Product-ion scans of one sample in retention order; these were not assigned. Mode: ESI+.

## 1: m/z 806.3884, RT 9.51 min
mass=86.0964;height=0.103,
mass=249.1232;height=0.146,
mass=390.2024;height=0.055,
mass=797.8765;height=0.058,
mass=806.3843;height=1.000

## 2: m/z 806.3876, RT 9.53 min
mass=86.0965;height=0.183,
mass=249.1227;height=0.188,
mass=277.1181;height=0.198,
mass=407.2288;height=0.063,
mass=806.3862;height=1.000

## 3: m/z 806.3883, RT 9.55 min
mass=86.0963;height=0.149,
mass=277.1180;height=0.121,
mass=390.2013;height=0.046,
mass=797.3744;height=0.073,
mass=806.3853;height=1.000

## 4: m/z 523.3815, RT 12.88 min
mass=86.0967;height=0.063,
mass=144.1023;height=0.039,
mass=184.0729;height=0.559,
mass=236.1485;height=1.000

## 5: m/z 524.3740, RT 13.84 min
mass=86.0966;height=0.091,
mass=98.9842;height=0.047,
mass=124.9997;height=0.068,
mass=155.0100;height=0.033,
mass=184.0728;height=1.000,
mass=236.1488;height=0.240,
mass=341.3044;height=0.188,
mass=421.2704;height=0.043,
mass=524.3741;height=0.279

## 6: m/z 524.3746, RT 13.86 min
mass=86.0966;height=0.088,
mass=98.9839;height=0.040,
mass=106.0496;height=0.031,
mass=124.9995;height=0.070,
mass=184.0725;height=1.000,
mass=236.1482;height=0.265,
mass=341.3038;height=0.149,
mass=421.2710;height=0.031,
mass=524.3755;height=0.279

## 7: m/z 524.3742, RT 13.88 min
mass=86.0964;height=0.088,
mass=104.1066;height=0.032,
mass=124.9993;height=0.078,
mass=184.0725;height=1.000,
mass=236.1483;height=0.183,
mass=341.3041;height=0.086,
mass=524.3727;height=0.200

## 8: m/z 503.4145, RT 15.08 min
mass=104.1067;height=0.067,
mass=144.1015;height=0.053,
mass=236.1488;height=1.000,
mass=361.2721;height=0.365

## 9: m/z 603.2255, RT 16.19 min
mass=444.2312;height=0.033,
mass=482.2090;height=0.031,
mass=483.2131;height=0.047,
mass=498.2035;height=0.333,
mass=527.2073;height=0.237,
mass=603.2214;height=1.000

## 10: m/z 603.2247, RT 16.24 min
mass=471.2175;height=0.027,
mass=484.1886;height=0.043,
mass=498.2055;height=0.291,
mass=527.2095;height=0.199,
mass=603.2234;height=1.000

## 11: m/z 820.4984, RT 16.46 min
mass=137.0599;height=0.172,
mass=184.0732;height=1.000,
mass=249.1849;height=0.118,
mass=277.1796;height=0.540,
mass=341.3053;height=0.064,
mass=351.2163;height=0.038,
mass=617.4777;height=0.086,
mass=635.4883;height=0.058,
mass=802.4865;height=0.098,
mass=820.4944;height=0.252

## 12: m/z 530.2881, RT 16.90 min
mass=91.0551;height=0.089,
mass=236.1491;height=0.251,
mass=389.2690;height=0.385,
mass=515.2446;height=1.000

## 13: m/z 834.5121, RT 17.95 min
mass=137.0598;height=0.174,
mass=184.0731;height=1.000,
mass=231.1742;height=0.070,
mass=249.1845;height=0.129,
mass=277.1797;height=0.684,
mass=341.3048;height=0.043,
mass=617.4777;height=0.093,
mass=649.5039;height=0.086,
mass=802.4828;height=0.073,
mass=834.5095;height=0.317

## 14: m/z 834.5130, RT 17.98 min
mass=137.0599;height=0.233,
mass=184.0732;height=1.000,
mass=231.1745;height=0.107,
mass=249.1851;height=0.202,
mass=277.1797;height=0.999,
mass=341.3061;height=0.056,
mass=617.4777;height=0.130,
mass=649.5021;height=0.105,
mass=802.4835;height=0.115,
mass=834.5109;height=0.431

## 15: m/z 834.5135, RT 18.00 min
mass=137.0592;height=0.230,
mass=184.0729;height=0.870,
mass=231.1739;height=0.107,
mass=249.1852;height=0.205,
mass=277.1790;height=1.000,
mass=341.3047;height=0.059,
mass=617.4771;height=0.135,
mass=649.5018;height=0.121,
mass=802.4843;height=0.131,
mass=834.5095;height=0.460

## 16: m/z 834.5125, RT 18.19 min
mass=137.0599;height=0.227,
mass=184.0732;height=0.785,
mass=231.1742;height=0.105,
mass=249.1845;height=0.220,
mass=277.1795;height=1.000,
mass=341.3051;height=0.059,
mass=617.4775;height=0.147,
mass=649.5026;height=0.113,
mass=802.4839;height=0.111,
mass=834.5097;height=0.461

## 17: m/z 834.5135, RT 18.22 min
mass=86.0967;height=0.037,
mass=137.0600;height=0.219,
mass=184.0730;height=1.000,
mass=249.1847;height=0.168,
mass=277.1795;height=0.868,
mass=341.3038;height=0.046,
mass=617.4760;height=0.092,
mass=649.5012;height=0.092,
mass=802.4837;height=0.095,
mass=834.5087;height=0.355

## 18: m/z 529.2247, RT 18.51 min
mass=81.0705;height=0.038,
mass=103.0393;height=0.071,
mass=389.2671;height=0.314,
mass=456.2289;height=0.161,
mass=529.2216;height=1.000

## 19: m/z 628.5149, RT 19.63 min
mass=81.0703;height=0.050,
mass=85.0288;height=0.627,
mass=95.0859;height=0.202,
mass=145.0496;height=0.203,
mass=628.5124;height=1.000

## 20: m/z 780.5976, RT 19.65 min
mass=86.0968;height=0.041,
mass=184.0731;height=1.000,
mass=196.0730;height=0.092,
mass=236.1489;height=0.069,
mass=474.3785;height=0.048,
mass=524.3578;height=0.075,
mass=762.5865;height=0.159,
mass=780.5945;height=0.174

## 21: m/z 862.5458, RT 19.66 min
mass=104.1071;height=0.048,
mass=137.0600;height=0.146,
mass=184.0731;height=1.000,
mass=305.2109;height=0.838,
mass=862.5400;height=0.425

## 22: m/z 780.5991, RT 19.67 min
mass=86.0970;height=0.045,
mass=125.0002;height=0.030,
mass=184.0732;height=1.000,
mass=196.0730;height=0.102,
mass=474.3792;height=0.044,
mass=524.3582;height=0.082,
mass=762.5862;height=0.169,
mass=780.5943;height=0.185

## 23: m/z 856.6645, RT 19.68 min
mass=104.1074;height=0.575,
mass=184.0735;height=0.580,
mass=236.1487;height=0.052,
mass=838.6129;height=0.138,
mass=856.6620;height=1.000

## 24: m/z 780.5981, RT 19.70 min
mass=86.0969;height=0.039,
mass=184.0733;height=1.000,
mass=196.0733;height=0.088,
mass=236.1495;height=0.082,
mass=474.3795;height=0.051,
mass=524.3585;height=0.103,
mass=762.5863;height=0.176,
mass=780.5953;height=0.212

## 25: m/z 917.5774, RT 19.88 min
mass=184.0739;height=0.068,
mass=503.2444;height=0.044,
mass=552.2722;height=0.095,
mass=565.2462;height=0.095,
mass=579.2607;height=0.187,
mass=607.2554;height=0.128,
mass=639.2825;height=0.203,
mass=885.5523;height=0.078,
mass=917.5769;height=1.000

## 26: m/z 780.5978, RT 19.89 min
mass=86.0970;height=0.043,
mass=184.0730;height=1.000,
mass=196.0731;height=0.087,
mass=236.1487;height=0.148,
mass=474.3788;height=0.112,
mass=524.3577;height=0.189,
mass=762.5858;height=0.386,
mass=780.5951;height=0.322

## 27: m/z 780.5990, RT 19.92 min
mass=86.0971;height=0.035,
mass=184.0734;height=1.000,
mass=236.1493;height=0.138,
mass=474.3786;height=0.111,
mass=524.3589;height=0.190,
mass=762.5864;height=0.401,
mass=780.5956;height=0.330

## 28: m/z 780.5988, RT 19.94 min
mass=86.0971;height=0.031,
mass=124.9997;height=0.031,
mass=184.0731;height=1.000,
mass=236.1491;height=0.154,
mass=456.3690;height=0.040,
mass=474.3793;height=0.111,
mass=524.3582;height=0.206,
mass=762.5864;height=0.407,
mass=780.5963;height=0.329

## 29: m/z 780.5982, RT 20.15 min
mass=184.0732;height=1.000,
mass=236.1496;height=0.138,
mass=474.3786;height=0.114,
mass=524.3590;height=0.204,
mass=762.5857;height=0.716,
mass=780.5918;height=0.087

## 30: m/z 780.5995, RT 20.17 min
mass=86.0968;height=0.039,
mass=184.0732;height=1.000,
mass=236.1494;height=0.159,
mass=456.3672;height=0.040,
mass=474.3790;height=0.143,
mass=524.3594;height=0.230,
mass=762.5861;height=0.751,
mass=780.5918;height=0.083

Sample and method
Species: Orbicella faveolata
Instrument: impact II
Preparation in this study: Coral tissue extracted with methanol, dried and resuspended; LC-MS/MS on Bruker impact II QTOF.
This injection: time: Summer; material: coral tissue extract
Data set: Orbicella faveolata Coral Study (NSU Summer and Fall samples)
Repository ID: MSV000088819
